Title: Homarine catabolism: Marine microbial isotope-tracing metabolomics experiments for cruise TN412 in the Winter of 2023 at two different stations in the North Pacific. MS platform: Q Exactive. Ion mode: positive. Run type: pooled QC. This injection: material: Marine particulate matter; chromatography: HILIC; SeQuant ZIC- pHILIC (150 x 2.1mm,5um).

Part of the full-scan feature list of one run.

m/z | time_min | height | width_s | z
158.154 | 1.59 | 1.2e5 | 15 | -
538.286 | 1.59 | 6.3e4 | 13 | -
310.186 | 1.59 | 4.3e4 | 12 | -
101.060 | 1.59 | 4.3e4 | 24 | -
394.208 | 1.59 | 3.9e4 | 12 | -
352.249 | 1.59 | 3.8e4 | 19 | -
269.211 | 1.59 | 3.8e4 | 8 | -
360.217 | 1.59 | 3.8e4 | 23 | -
348.217 | 1.59 | 3.7e4 | 13 | -
357.968 | 1.59 | 3.7e4 | 30 | -
272.259 | 1.59 | 3.7e4 | 23 | -
410.254 | 1.59 | 3.6e4 | 39 | -
159.031 | 1.59 | 3.4e4 | 22 | -
313.144 | 1.59 | 3.3e4 | 29 | -
370.295 | 1.59 | 3.1e4 | 5 | -
271.116 | 1.59 | 3.1e4 | 7 | -
234.186 | 1.59 | 3.0e4 | 44 | -
587.310 | 1.59 | 2.9e4 | 14 | -
331.190 | 1.59 | 2.6e4 | 7 | -
370.208 | 1.61 | 1.3e5 | 13 | 1
368.228 | 1.61 | 1.3e5 | 9 | -
173.081 | 1.61 | 1.2e5 | 12 | -
234.134 | 1.61 | 9.4e4 | 12 | -
229.107 | 1.61 | 8.5e4 | 9 | -
262.165 | 1.61 | 7.5e4 | 8 | -
211.097 | 1.61 | 6.1e4 | 10 | -
394.259 | 1.61 | 6.0e4 | 23 | -
272.186 | 1.61 | 5.9e4 | 10 | -
396.223 | 1.61 | 5.5e4 | 14 | -
302.269 | 1.61 | 5.3e4 | 17 | -
318.301 | 1.61 | 5.2e4 | 33 | -
288.290 | 1.61 | 5.1e4 | 22 | -
149.060 | 1.61 | 4.8e4 | 9 | -
304.285 | 1.61 | 4.4e4 | 35 | -
315.197 | 1.61 | 4.2e4 | 31 | -
384.238 | 1.61 | 4.2e4 | 32 | -
191.164 | 1.61 | 4.1e4 | 14 | -
209.154 | 1.61 | 4.1e4 | 21 | -
392.229 | 1.61 | 4.0e4 | 8 | -
438.234 | 1.61 | 3.8e4 | 7 | -
394.222 | 1.61 | 3.7e4 | 26 | -
382.259 | 1.61 | 3.5e4 | 38 | -
284.206 | 1.61 | 3.4e4 | 11 | -
594.312 | 1.61 | 3.4e4 | 15 | -
155.070 | 1.61 | 3.1e4 | 8 | -
398.239 | 1.61 | 3.1e4 | 12 | -
368.207 | 1.61 | 2.9e4 | 10 | -
335.170 | 1.61 | 2.7e4 | 6 | -
323.170 | 1.62 | 1.1e5 | 12 | -
300.217 | 1.62 | 1.1e5 | 9 | -
380.243 | 1.62 | 6.0e4 | 28 | -
208.191 | 1.62 | 5.8e4 | 11 | -
255.159 | 1.62 | 5.3e4 | 9 | -
332.280 | 1.62 | 5.1e4 | 15 | -
612.323 | 1.62 | 5.0e4 | 19 | -
548.271 | 1.62 | 4.5e4 | 11 | -
207.159 | 1.62 | 4.4e4 | 10 | -
273.254 | 1.62 | 4.1e4 | 30 | -
408.239 | 1.62 | 3.8e4 | 26 | -
305.160 | 1.62 | 3.7e4 | 10 | -
68.050 | 1.62 | 3.5e4 | 11 | -
342.228 | 1.62 | 3.4e4 | 17 | -
151.112 | 1.62 | 3.2e4 | 11 | -
181.123 | 1.62 | 3.2e4 | 44 | -
424.306 | 1.62 | 2.8e4 | 6 | -
211.110 | 1.64 | 1.6e5 | 8 | -
451.218 | 1.64 | 6.1e4 | 10 | -
115.076 | 1.64 | 6.0e4 | 18 | -
340.197 | 1.64 | 6.0e4 | 15 | -
139.112 | 1.64 | 5.9e4 | 13 | -
636.323 | 1.64 | 5.0e4 | 19 | -
147.081 | 1.64 | 4.8e4 | 15 | -
247.246 | 1.64 | 3.8e4 | 5 | -
304.212 | 1.64 | 3.6e4 | 13 | -
254.160 | 1.64 | 3.1e4 | 6 | -
436.255 | 1.64 | 3.1e4 | 25 | -
392.206 | 1.64 | 2.6e4 | 17 | -
180.160 | 1.65 | 2.2e5 | 9 | -
256.168 | 1.65 | 1.8e5 | 8 | -
107.071 | 1.65 | 1.5e5 | 9 | -
410.203 | 1.65 | 1.3e5 | 11 | 1
221.170 | 1.65 | 1.2e5 | 33 | -
89.060 | 1.65 | 7.5e4 | 9 | -
452.250 | 1.65 | 7.2e4 | 14 | -
97.065 | 1.65 | 6.8e4 | 15 | -
324.202 | 1.65 | 5.8e4 | 22 | -
302.233 | 1.65 | 5.1e4 | 12 | -
298.186 | 1.65 | 4.3e4 | 13 | -
111.081 | 1.65 | 3.0e4 | 27 | -
566.281 | 1.65 | 2.8e4 | 9 | -
125.038 | 1.65 | 2.7e4 | 9 | -
362.218 | 1.65 | 2.6e4 | 11 | -
129.070 | 1.67 | 4.7e4 | 14 | -
450.234 | 1.67 | 4.2e4 | 32 | -
433.207 | 1.67 | 3.7e4 | 10 | -
155.047 | 1.67 | 3.4e4 | 5 | -
261.134 | 1.67 | 3.3e4 | 8 | -
313.996 | 1.67 | 2.5e4 | 7 | -
298.202 | 1.68 | 1.8e5 | 12 | -
552.302 | 1.68 | 1.2e5 | 11 | 1
